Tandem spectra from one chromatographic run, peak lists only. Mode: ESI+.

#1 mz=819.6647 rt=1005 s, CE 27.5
187.0822:5 186.0785:22 185.0776:28 184.0740:100 86.0967:5

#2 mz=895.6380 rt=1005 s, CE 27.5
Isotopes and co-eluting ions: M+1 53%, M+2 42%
837.6819:23 836.2820:6 778.6109:81 654.6174:100 632.6414:5 402.3347:6 317.0917:6 184.0749:16 160.0725:5 147.0336:6 146.9827:14 103.1282:5 91.9532:18 91.9479:8 86.0968:29

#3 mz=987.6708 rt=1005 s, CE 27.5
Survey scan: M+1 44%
963.5154:11 838.6518:9 837.6764:16 778.6094:67 654.6190:100 452.2646:9 440.7483:8 221.2662:7 153.8075:8 127.8759:8 91.9542:22 91.9479:22 86.0969:19

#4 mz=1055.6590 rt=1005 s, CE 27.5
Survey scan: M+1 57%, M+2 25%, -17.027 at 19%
837.6846:51 778.6099:94 666.3550:11 654.6191:100 618.9010:12 146.9823:16 91.9530:30 86.0970:18

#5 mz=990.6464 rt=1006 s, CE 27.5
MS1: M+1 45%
960.4504:21 837.6768:40 778.6071:66 654.6183:100 227.2052:19 217.8040:17 140.0192:19 137.8356:16 128.0106:16 115.9187:16 91.9552:24 91.9489:65 86.0967:33 77.9513:15

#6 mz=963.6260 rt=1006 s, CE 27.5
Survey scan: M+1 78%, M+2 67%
837.6775:20 790.6366:13 778.6144:56 701.0770:14 678.1617:14 654.6134:100 649.4987:13 581.1892:15 548.5767:15 355.8318:13 293.2262:11 244.8267:13 184.0743:30 125.8532:10 91.9516:68 86.0970:24 81.9254:10

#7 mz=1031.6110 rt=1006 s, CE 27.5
837.6691:27 778.6169:69 654.6160:100 646.3902:18 505.2564:15 463.4284:17 436.4245:18 262.1050:14 176.0989:15 146.9833:16 104.0939:15 91.9552:33 91.9489:48

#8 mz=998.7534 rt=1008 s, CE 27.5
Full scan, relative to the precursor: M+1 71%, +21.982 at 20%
420.3257:20 361.2752:81 355.0504:17 219.1764:50 203.1807:18 158.9168:15 142.0270:18 91.9534:100 91.9470:34 81.0755:16 81.0707:19

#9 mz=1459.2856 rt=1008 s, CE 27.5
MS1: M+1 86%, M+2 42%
837.6894:29 779.6190:5 778.6123:71 657.9092:5 655.6155:5 654.6178:100 146.9823:8

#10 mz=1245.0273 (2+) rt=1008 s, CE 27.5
838.6911:22 837.6835:68 779.6137:32 778.6107:100 655.6227:23 654.6190:86

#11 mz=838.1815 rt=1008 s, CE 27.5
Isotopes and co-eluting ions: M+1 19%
779.6161:12 778.6110:32 655.6213:30 654.6185:100 146.9823:36 91.9525:9 86.0968:37

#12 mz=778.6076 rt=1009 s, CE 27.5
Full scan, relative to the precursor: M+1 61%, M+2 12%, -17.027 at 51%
778.6136:17 654.6184:100 647.1163:12 578.7390:11 533.7510:11 525.3503:15 466.9089:12 381.7069:11 265.9844:12 146.9823:34 91.9503:29

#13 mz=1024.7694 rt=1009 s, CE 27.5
957.1335:49 813.2610:48 411.1601:41 219.1748:85 151.8719:41 143.8775:41 91.9533:100 91.9485:41 91.0178:41 85.1017:43 71.0859:52

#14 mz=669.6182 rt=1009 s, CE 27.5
471.9934:66 438.8765:60 375.7080:62 351.7732:57 90.0561:56 85.1017:63 72.0969:56 70.0800:50 57.0705:100

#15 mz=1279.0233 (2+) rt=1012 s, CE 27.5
1200.1106:26 838.6953:46 837.6877:55 779.6208:59 778.6084:100 655.6229:52 654.6212:74 395.3071:20 289.6808:20 242.6877:17 196.2392:20

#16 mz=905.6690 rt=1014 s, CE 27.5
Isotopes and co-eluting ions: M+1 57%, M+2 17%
837.6855:17 778.6121:66 654.6186:100 184.0739:18 146.9823:18 91.9489:7 86.0967:25

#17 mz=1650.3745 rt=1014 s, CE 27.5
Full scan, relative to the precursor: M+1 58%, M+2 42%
1474.9355:6 1409.6940:6 1137.7369:5 838.6935:16 837.6830:24 835.6808:13 834.6865:8 783.0616:4 779.6138:42 778.6107:70 709.0620:5 659.7969:5 655.6224:53 654.6193:100 369.9296:4 314.0159:5 210.6281:4 146.9819:9

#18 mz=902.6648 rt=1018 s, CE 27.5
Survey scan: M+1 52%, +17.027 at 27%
850.8152:16 834.6830:100 509.2580:14 405.2980:13 382.7680:13 284.8914:15 91.9523:38 87.0546:10

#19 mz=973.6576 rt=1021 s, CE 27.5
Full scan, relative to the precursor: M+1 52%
837.6788:18 778.6064:72 742.4724:10 654.6183:100 447.1216:10 431.7178:9 282.0715:10 146.9816:13 91.9500:33 87.0851:9 86.0967:20 83.0784:8

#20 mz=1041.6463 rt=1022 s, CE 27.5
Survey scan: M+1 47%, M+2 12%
837.6843:53 778.6158:100 654.6182:91 345.2604:14 146.9832:16 91.9544:29 91.9484:38

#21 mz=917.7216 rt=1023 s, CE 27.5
917.7244:100 734.6145:94 622.3491:24 621.4893:23 588.2961:22 526.3534:21 516.8816:21 473.2688:22 146.9829:73 94.1170:18 91.9539:72 91.9478:38 86.0968:27

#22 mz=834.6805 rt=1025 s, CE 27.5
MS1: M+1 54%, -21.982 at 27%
834.6825:100 654.6115:2 455.8443:1 444.2624:1 184.0741:5 151.0461:1 150.1436:1 91.9517:4

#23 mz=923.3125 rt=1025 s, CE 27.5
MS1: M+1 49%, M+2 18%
722.2847:30 654.6177:31 536.8016:27 341.2797:31 300.0643:29 299.0627:35 239.0956:100 225.0438:58 167.0559:66 155.0569:27 91.9496:94

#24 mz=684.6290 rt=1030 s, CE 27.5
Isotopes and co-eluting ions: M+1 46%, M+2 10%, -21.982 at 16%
684.6273:100 542.0432:9 513.7056:10 352.0100:9 315.3502:12 218.7459:10 91.9537:17

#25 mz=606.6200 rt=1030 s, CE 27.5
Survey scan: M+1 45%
606.6173:100 353.3795:13 340.3598:36 225.8760:15 166.0616:14 156.1320:13 144.8851:14 91.9517:61

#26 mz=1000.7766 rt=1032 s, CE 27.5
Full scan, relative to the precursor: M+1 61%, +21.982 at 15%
794.0212:62 641.5815:100 529.6798:59 91.9488:94 85.1020:67 71.0857:77

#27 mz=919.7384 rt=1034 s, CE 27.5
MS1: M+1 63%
919.7402:100 840.1306:9 792.6240:12 668.6321:21 639.4998:38 630.9103:9 444.1019:8 424.2603:8 321.2423:20 212.9646:8 212.0334:7 116.0786:7 91.9518:38 86.0968:8

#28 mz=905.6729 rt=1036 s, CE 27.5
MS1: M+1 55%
778.6071:73 654.6163:100 505.3539:20 328.3008:16 243.8854:21 184.0742:25 147.8513:15 146.9828:20 91.9534:48 86.0968:36

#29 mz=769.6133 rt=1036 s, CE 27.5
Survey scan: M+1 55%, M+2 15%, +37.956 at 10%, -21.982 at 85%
769.6153:100 640.6727:7 512.0133:8 445.8032:8 439.0073:7 398.4500:9 383.8023:7 377.7829:7 274.1534:7 255.9303:8 94.9957:7 91.9515:29 58.9714:6

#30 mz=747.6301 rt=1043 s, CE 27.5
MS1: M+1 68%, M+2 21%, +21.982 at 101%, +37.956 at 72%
408.8692:44 296.0520:35 122.0125:34 91.9552:64 91.9489:100 65.9235:33

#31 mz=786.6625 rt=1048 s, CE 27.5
599.5038:7 489.3945:7 184.0740:100 135.1175:4 91.9504:6

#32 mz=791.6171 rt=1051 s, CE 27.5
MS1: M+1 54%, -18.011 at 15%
791.6170:100 536.1895:22 511.3757:48 489.3922:24 406.7420:24 304.3144:26 184.0745:41 104.0374:18 91.9498:95 77.8831:20

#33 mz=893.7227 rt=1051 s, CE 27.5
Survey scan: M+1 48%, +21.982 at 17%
893.7247:100 771.2731:13 710.6103:13 345.9450:9 303.2710:9 263.1838:9 184.0747:9 146.9817:21 91.9550:17 91.9488:29 72.9497:7 72.0823:8

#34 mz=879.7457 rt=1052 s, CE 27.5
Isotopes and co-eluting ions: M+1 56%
879.7328:47 597.4914:35 345.2806:33 320.2046:33 208.8655:27 184.0744:69 109.1020:40 97.1015:28 96.0091:32 95.0860:39 91.9552:61 91.9490:100 81.0707:29 67.0548:29

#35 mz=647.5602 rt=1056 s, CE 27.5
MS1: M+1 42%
647.5608:100 279.2016:9 156.0045:9 91.9542:25 91.9479:25 55.0324:9

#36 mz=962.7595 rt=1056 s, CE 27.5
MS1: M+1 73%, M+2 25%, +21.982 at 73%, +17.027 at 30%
770.4963:6 500.6068:6 469.1637:5 340.1236:6 282.2800:100 101.0868:5 91.9513:19

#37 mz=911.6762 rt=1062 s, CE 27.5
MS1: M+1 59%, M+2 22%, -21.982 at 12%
911.6772:53 631.4340:10 607.4334:19 600.7388:6 434.1715:5 399.1994:6 370.7249:6 289.1784:100 150.8091:4 130.9561:5 91.9508:24

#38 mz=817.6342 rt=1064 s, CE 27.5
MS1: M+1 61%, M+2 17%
817.6317:22 788.7806:7 543.9130:7 537.3906:8 281.8059:8 245.9204:7 206.1650:6 186.0794:9 185.0774:7 184.0739:100 91.9536:16

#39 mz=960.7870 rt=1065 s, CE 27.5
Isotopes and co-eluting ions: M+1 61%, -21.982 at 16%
960.7853:100 433.9130:5 316.1082:5 193.7985:5 91.9527:17

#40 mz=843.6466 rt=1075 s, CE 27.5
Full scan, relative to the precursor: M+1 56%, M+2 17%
843.6432:23 787.5447:9 657.1373:9 531.3491:9 380.8929:9 292.1049:9 184.0741:100 99.0802:8 91.9557:9 91.9507:35 81.0152:7

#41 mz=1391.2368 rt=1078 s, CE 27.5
933.5268:11 904.9973:12 878.9026:11 766.1509:13 741.6008:58 672.6299:100 222.1254:12

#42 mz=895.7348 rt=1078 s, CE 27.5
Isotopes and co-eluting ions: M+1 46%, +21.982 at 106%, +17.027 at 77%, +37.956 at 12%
895.7361:100 824.0413:16 615.5071:14 440.0480:15 321.2424:14 298.0312:14 277.2178:30 184.0741:24 151.1125:17 104.8884:11 95.0860:13 91.9541:28 88.9694:10 81.0704:20 69.0706:10

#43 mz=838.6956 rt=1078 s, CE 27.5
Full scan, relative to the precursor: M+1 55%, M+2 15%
337.2753:49 226.9522:57 203.1810:37 184.0757:78 163.1496:36 149.1745:30 133.1024:34 121.1022:35 95.0860:82 91.9502:100 85.1018:54 81.0706:70 71.0860:63 67.0546:34

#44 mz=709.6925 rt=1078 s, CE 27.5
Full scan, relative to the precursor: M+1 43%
548.2894:30 402.1060:26 367.0786:35 341.2111:40 303.9690:26 242.8745:28 202.1950:28 167.0453:26 91.9512:88 60.0561:100 59.0610:36

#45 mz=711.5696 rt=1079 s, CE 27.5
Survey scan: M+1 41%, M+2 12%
711.5711:70 444.9018:29 409.7740:31 343.2239:37 301.1761:29 136.9770:26 91.9514:100 78.0241:27 74.9149:24 62.0800:22 61.0492:22

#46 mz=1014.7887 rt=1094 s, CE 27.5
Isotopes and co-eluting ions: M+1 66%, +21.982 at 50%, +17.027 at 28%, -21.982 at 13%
361.4103:10 310.3114:72 282.2795:100 91.9492:36 79.0661:9

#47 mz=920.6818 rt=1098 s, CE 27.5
694.0705:34 640.4962:33 638.4819:46 589.2591:27 494.0037:36 470.6569:31 378.0541:29 319.2244:36 269.0418:34 185.1394:30 91.9535:100

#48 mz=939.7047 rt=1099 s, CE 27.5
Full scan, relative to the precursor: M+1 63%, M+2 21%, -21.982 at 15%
939.7085:51 659.4623:10 645.4841:10 635.4674:18 317.2098:100 91.9493:8

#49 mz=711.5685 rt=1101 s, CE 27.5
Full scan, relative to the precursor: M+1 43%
711.5692:78 343.2246:100 325.2138:45 278.3070:12 260.0363:10 223.1929:10 182.2193:9 91.9518:52 82.0633:9 64.9768:10 55.9994:8

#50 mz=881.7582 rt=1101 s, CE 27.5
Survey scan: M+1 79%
802.7521:12 688.8832:14 599.5114:20 574.7858:12 574.6901:13 325.1602:13 288.8046:11 261.2248:13 184.0737:100 91.9538:24 91.9489:24 81.0704:13 73.9160:13

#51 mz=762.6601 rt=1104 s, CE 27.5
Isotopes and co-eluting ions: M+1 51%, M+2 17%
624.1226:35 575.5069:64 561.1592:37 556.4736:33 489.4000:45 265.7292:29 194.9556:30 184.0747:100 91.9543:73 91.9484:67 83.0928:28 83.0866:29 81.0704:43 79.0092:31 54.0734:28

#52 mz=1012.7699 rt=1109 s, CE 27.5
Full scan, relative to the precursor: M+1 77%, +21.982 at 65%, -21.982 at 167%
918.5926:22 874.4457:26 731.4987:47 728.7653:23 402.2408:48 397.3949:20 372.8971:19 369.2307:19 363.2686:20 120.9670:62 119.1217:22 112.1434:17 101.9260:17 91.9518:100 74.9153:16

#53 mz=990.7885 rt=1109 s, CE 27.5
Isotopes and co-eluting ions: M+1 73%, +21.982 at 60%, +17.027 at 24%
310.3111:24 282.2798:100 91.9538:10 91.9476:4

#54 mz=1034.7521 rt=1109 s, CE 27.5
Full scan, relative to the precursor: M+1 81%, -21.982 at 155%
1034.7565:100 459.4166:10 402.1574:11 292.8814:11 270.9064:10 203.9564:9 91.9544:20 91.9487:24 87.8740:9

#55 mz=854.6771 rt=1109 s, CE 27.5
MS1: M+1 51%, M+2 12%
569.5643:33 272.7914:40 194.9886:33 151.8501:34 142.8322:34 105.0200:32 103.1077:34 91.9550:72 91.9488:100 60.0560:68

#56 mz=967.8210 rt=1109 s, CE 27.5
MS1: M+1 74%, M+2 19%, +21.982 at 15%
184.0740:100 91.9487:4 86.0967:5

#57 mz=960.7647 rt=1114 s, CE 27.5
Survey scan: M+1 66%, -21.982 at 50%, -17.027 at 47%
471.5652:45 339.6838:44 302.2204:39 188.0048:38 181.1342:39 91.9547:79 91.9485:100

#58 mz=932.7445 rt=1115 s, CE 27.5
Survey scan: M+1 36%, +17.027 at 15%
733.3748:65 562.5150:53 320.3960:55 243.2366:45 210.0906:42 98.0037:42 91.9535:100 91.9484:57

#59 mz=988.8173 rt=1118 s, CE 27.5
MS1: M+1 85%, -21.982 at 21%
988.8203:100 899.2254:5 780.7670:6 779.4328:6 469.1833:6 446.4246:6 229.9526:5 129.8515:5 91.9504:25

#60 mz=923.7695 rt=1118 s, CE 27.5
923.7674:100 921.1292:12 596.4549:15 377.9603:12 298.1756:12 231.2276:11 184.0735:25 91.9548:23 91.9486:29 88.8785:13

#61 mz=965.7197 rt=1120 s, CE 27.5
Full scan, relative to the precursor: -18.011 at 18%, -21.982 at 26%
965.7128:72 784.6074:24 690.0430:22 635.4583:32 570.4280:23 426.5156:22 396.0136:26 317.2092:100 154.0560:22 99.8652:19 91.9510:95

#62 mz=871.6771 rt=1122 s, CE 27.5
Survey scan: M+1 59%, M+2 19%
871.6823:100 743.7957:9 619.4693:14 593.4527:16 591.4329:13 571.4711:11 427.7467:10 384.0620:10 185.0523:8 184.0735:11 110.9334:8 97.1022:9 96.8532:8 95.0859:9 93.0704:9 91.9490:27 81.0699:21 78.9742:8

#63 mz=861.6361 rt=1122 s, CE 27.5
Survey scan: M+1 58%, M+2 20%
352.8067:27 213.0357:26 184.0742:92 166.1090:27 113.9333:25 91.9493:100

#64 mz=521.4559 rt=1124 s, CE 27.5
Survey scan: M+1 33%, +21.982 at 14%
521.4482:52 406.9941:51 265.2740:98 183.1758:53 174.0389:41 109.1013:94 95.0857:100 91.9540:97 85.1016:45 83.0856:69 81.0702:60 71.0857:67 62.9296:38 57.0704:93

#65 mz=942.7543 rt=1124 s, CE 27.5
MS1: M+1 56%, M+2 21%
942.7430:65 553.0142:37 184.0735:53 139.0583:31 133.1014:50 119.0860:54 95.0857:43 91.9529:100 81.0700:73 67.0544:60

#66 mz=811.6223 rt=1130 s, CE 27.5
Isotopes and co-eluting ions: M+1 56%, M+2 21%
739.7543:9 447.2473:9 184.0739:100 91.9495:30 86.0966:8 74.0678:8

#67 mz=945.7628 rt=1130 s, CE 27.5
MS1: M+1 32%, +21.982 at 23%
667.6003:49 624.5110:45 614.6363:49 402.0740:46 277.7758:47 133.1016:57 119.0865:49 95.0860:54 91.9536:100 91.9486:69 81.0705:52 67.0548:38

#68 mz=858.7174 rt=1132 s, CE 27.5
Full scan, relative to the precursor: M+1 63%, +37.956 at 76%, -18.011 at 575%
792.1889:12 779.6378:13 575.5037:38 210.8537:11 184.0738:100 91.9544:21 91.9484:18

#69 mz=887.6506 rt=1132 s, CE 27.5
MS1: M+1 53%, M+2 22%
593.1136:33 184.0743:42 153.9528:26 91.9513:100 90.8855:19 81.0703:22 78.0488:25

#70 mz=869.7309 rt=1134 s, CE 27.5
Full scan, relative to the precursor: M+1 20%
582.4298:40 252.9642:35 245.9076:37 207.2570:34 133.1019:36 95.0859:34 93.0705:50 92.9558:34 91.9543:80 91.9483:64 83.0770:45 81.0702:100 69.9938:31 69.0700:38

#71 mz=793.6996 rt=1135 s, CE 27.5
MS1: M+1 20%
614.9395:38 495.4319:56 494.4268:64 186.8057:36 171.0053:34 159.0195:35 117.0408:34 91.9546:94 91.9485:100 87.0293:36 81.0700:44 59.9964:27

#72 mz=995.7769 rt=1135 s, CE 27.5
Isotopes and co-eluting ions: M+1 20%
835.1442:27 240.9613:20 91.9527:100 79.0546:18

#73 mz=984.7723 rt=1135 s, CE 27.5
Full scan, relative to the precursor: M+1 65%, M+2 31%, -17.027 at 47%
486.1000:24 323.0695:27 221.8125:24 142.8186:22 110.0901:20 91.9517:100

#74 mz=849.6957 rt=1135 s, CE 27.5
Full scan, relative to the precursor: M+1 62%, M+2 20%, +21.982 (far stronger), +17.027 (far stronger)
541.7789:44 468.3989:50 292.1114:38 162.1286:39 124.8998:38 91.9493:100 81.0703:44

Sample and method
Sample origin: Mus musculus
MS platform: Thermo Q Exactive Orbitrap
Medium: high-fat diet
Material: blood plasma
Treatment: vehicle
Sample: chromatography: Reversed phase; Thermo Acclaim C30 (150 x 2.1mm,3um)
Data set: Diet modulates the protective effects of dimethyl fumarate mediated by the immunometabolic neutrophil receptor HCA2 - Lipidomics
